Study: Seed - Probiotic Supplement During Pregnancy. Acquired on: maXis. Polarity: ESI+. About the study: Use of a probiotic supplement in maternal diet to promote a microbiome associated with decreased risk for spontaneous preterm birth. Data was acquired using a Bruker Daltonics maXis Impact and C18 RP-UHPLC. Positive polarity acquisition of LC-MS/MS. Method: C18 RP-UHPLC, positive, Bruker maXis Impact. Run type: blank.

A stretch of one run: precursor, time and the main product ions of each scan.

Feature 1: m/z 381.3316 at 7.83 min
strong (>30%): 381.330
medium (5-30%): 365.304 364.321 363.319 145.043 129.049 127.032 111.038

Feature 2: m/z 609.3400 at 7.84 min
strong (>30%): 609.341
medium (5-30%): 607.324 133.089
weak (<5%): 606.387 509.284

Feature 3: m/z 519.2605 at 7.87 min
strong (>30%): 519.262
medium (5-30%): 517.340 477.337 363.178 307.113
weak (<5%): 308.119 97.069

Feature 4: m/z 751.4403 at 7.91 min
strong (>30%): 751.439
weak (<5%): 749.527 749.431 519.259 473.254 219.178

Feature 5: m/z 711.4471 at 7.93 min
strong (>30%): 711.444 219.175
medium (5-30%): 709.438 493.284 433.255 377.195 220.177

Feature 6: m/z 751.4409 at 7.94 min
strong (>30%): 751.437
medium (5-30%): 749.421

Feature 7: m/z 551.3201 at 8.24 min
strong (>30%): 551.320
medium (5-30%): 549.310 519.305 495.263 477.247 449.251 421.186
weak (<5%): 452.265 451.268 450.251 128.954

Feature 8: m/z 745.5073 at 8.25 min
strong (>30%): 745.506
weak (<5%): 743.515 743.468

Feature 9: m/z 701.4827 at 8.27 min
strong (>30%): 701.484
weak (<5%): 701.287

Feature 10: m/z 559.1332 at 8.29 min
strong (>30%): 559.131
medium (5-30%): 557.408
weak (<5%): 270.240

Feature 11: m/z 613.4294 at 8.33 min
strong (>30%): 613.429
medium (5-30%): 611.905 611.402 610.341 317.176

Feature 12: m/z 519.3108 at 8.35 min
strong (>30%): 519.308
medium (5-30%): 313.276 211.095 209.079
weak (<5%): 517.376 516.411 516.371 265.104 210.079 90.978 82.948

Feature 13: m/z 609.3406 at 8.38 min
strong (>30%): 609.340
medium (5-30%): 607.409 607.323

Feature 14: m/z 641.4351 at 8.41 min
strong (>30%): 641.436
medium (5-30%): 639.474 639.321 311.292

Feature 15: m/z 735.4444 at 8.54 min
strong (>30%): 735.446
weak (<5%): 733.521 733.425 457.257 301.183 219.173

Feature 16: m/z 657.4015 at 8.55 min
strong (>30%): 379.212 323.150 259.171 163.113
medium (5-30%): 583.331 527.266 472.221 471.207 415.176 380.218 324.151 260.175 205.125 149.060

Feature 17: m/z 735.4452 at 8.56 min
strong (>30%): 735.445
weak (<5%): 733.498 733.433 457.258 435.280 219.176

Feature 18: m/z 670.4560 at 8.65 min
strong (>30%): 670.456
weak (<5%): 668.482

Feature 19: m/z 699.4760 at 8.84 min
strong (>30%): 699.479
weak (<5%): 401.225

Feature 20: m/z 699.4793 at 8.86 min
strong (>30%): 699.477
weak (<5%): 698.461

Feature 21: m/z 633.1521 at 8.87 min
strong (>30%): 633.152
weak (<5%): 358.072 357.066 356.073 355.078 323.143 285.012 223.061

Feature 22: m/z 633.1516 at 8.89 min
strong (>30%): 633.151
weak (<5%): 631.283 371.107 358.069 357.069 355.072 343.017 341.033 301.058 281.049 224.062 223.068 138.911 73.049

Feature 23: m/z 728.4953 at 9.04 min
strong (>30%): 728.501
medium (5-30%): 724.966

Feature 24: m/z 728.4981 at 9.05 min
strong (>30%): 728.496
weak (<5%): 725.396

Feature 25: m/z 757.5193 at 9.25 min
strong (>30%): 757.517
weak (<5%): 757.951 756.510

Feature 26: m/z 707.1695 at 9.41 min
strong (>30%): 707.170
weak (<5%): 431.091 359.032 358.071 357.070 356.077 355.075 301.060 299.063 281.051 267.000 225.061 225.044 223.064

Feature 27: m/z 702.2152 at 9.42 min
strong (>30%): 371.105 356.069 355.070 341.022 299.063 223.066
medium (5-30%): 429.092 372.103 359.033 357.070 342.016 285.010 281.051 225.045

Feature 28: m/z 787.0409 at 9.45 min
strong (>30%): 787.042
weak (<5%): 785.511

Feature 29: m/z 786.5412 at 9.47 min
strong (>30%): 786.541
medium (5-30%): 786.035
weak (<5%): 786.711 785.522

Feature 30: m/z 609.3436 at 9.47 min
strong (>30%): 609.341
medium (5-30%): 607.327
weak (<5%): 607.428 606.401 355.076 284.817
